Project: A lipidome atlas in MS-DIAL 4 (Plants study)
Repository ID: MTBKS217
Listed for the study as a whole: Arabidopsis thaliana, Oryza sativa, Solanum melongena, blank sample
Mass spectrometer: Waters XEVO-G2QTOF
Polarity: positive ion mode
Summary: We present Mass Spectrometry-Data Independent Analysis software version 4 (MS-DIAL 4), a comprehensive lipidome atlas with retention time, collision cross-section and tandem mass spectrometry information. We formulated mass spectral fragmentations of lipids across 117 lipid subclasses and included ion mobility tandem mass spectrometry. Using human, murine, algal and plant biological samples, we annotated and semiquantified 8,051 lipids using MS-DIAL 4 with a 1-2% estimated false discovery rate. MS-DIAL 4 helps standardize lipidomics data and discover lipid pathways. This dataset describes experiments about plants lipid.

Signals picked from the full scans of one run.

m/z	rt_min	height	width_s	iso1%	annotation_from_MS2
859.7977	9.48	3.6e3	6	-
860.8087	9.48	3.4e3	13	-
930.8468	9.50	1.3e5	13	66
971.8734	9.50	8.7e3	13	88
694.6482	9.53	3.6e4	9	50	C47H84NO2+
397.3815	9.53	1.2e4	9	30
935.8040	9.53	4.7e3	11	55
1371.2599	9.53	3.1e3	7	-
844.7956	9.53	2.9e3	14	66
780.7564	9.56	1.7e4	8	58
956.8622	9.60	1.3e5	8	66	TG 58:4, C61H110O6 [M+NH4]+
662.6801	9.60	1.0e4	8	37
984.8808	9.60	8.6e3	12	71
998.9012	9.60	7.4e3	9	67
997.8879	9.60	7.0e3	13	77
961.8166	9.60	5.5e3	8	-
908.8186	9.66	5.0e4	6	65
768.7451	9.66	6.5e3	7	49
545.5061	9.66	6.1e3	6	47
949.8467	9.66	4.2e3	7	81
982.8769	9.72	2.0e4	8	75	C63H116NO6+
714.7079	9.78	3.9e3	7	43
688.6939	9.80	2.1e4	6	54
768.7369	9.81	5.0e3	7	42
1021.8764	9.84	4.4e3	9	44
908.8236	9.87	1.4e4	6	64
1020.8719	9.88	5.3e3	10	-
990.8835	9.88	4.2e3	7	36
948.8503	9.91	4.4e4	7	76
906.8455	9.91	9.0e3	7	69
989.8778	9.91	3.8e3	10	-
846.8031	9.93	5.8e4	8	58
932.8605	9.93	2.9e4	11	60	TG 56:2, C59H110O6 [M+NH4]+
756.7546	9.93	7.3e3	7	40
888.8372	9.93	3.8e3	8	-
887.8295	9.93	3.4e3	5	-
958.8774	9.96	4.2e4	13	65	TG 58:3, C61H112O6 [M+NH4]+
782.7704	9.96	5.5e3	8	60
638.6771	9.98	3.7e3	9	-
987.8941	9.98	3.0e3	9	54
910.8341	10.01	5.1e4	6	69
951.8629	10.01	4.0e3	15	65
984.8919	10.06	2.6e4	6	71	C63H118NO6+
898.8371	10.06	5.2e3	6	-
999.9030	10.06	3.3e3	15	89
690.7097	10.14	1.4e4	6	45
796.7791	10.14	3.6e3	8	55
886.8334	10.19	2.9e4	6	62
1000.8461	10.19	4.6e3	5	66
928.8683	10.20	2.9e3	7	-
1010.9084	10.21	4.2e3	7	66
910.8352	10.22	1.3e4	6	70
890.8534	10.28	4.5e3	8	40
848.8183	10.30	5.3e4	6	63
889.8466	10.30	4.7e3	6	-
979.8927	10.33	5.2e3	10	23
976.8859	10.35	8.2e4	7	84
886.8384	10.35	2.2e4	6	62
1017.9144	10.35	8.5e3	7	95
979.9041	10.35	4.9e3	9	24
716.7255	10.35	3.3e3	8	-
1067.7525	10.35	3.3e3	7	72
934.8829	10.37	3.6e3	7	63
912.8564	10.39	1.6e4	5	61
960.8978	10.41	7.6e3	13	70
810.8067	10.48	6.7e3	5	63
692.7286	10.52	1.1e4	5	-
693.7328	10.54	5.7e3	6	-
666.7137	10.55	3.6e3	6	41
1012.9320	10.56	2.8e3	6	-
986.9140	10.56	7.5e3	9	74
926.8706	10.56	4.8e3	5	81
1017.9248	10.58	3.0e3	5	47
886.8410	10.58	9.3e3	6	73
912.8556	10.59	5.0e3	7	61
1016.9215	10.59	4.6e3	6	-
914.8712	10.64	4.3e4	6	69
956.9080	10.64	4.0e3	6	42
955.8957	10.64	3.9e3	7	-
824.8225	10.66	2.2e4	6	52
850.8389	10.69	1.5e4	7	68
978.9014	10.71	8.1e4	7	77
1020.9393	10.71	9.1e3	6	50
1019.9269	10.71	7.5e3	7	-
1069.7781	10.71	3.5e3	7	59
914.8705	10.86	4.3e3	6	68
940.8859	10.89	1.4e4	6	71
958.9183	11.00	4.4e3	6	-
916.8842	11.01	4.0e4	6	67
957.9124	11.02	4.8e3	8	-
1044.9464	11.04	6.8e3	7	77
954.8998	11.07	3.7e4	6	71
996.9278	11.07	4.3e3	6	-
995.9271	11.09	3.7e3	8	-
720.7520	11.10	3.1e3	8	52
1021.9404	11.10	2.9e3	6	82
980.9153	11.11	2.4e4	7	78
940.8835	11.13	3.0e3	7	76
852.8523	11.21	3.8e3	7	72
878.8684	11.22	1.3e4	7	64
892.8847	11.43	1.6e4	7	65
1046.9633	11.45	5.3e3	7	79
918.9020	11.49	1.2e4	6	65
1008.9475	11.68	1.8e4	8	78
982.9335	11.68	5.4e3	7	77
880.8832	11.87	3.0e3	6	-
1022.9649	11.90	3.1e3	6	-
920.9139	12.09	3.1e3	6	-
947.9340	12.11	6.5e3	6	-
946.9316	12.12	9.1e3	8	-
1010.9583	12.42	3.8e3	7	67
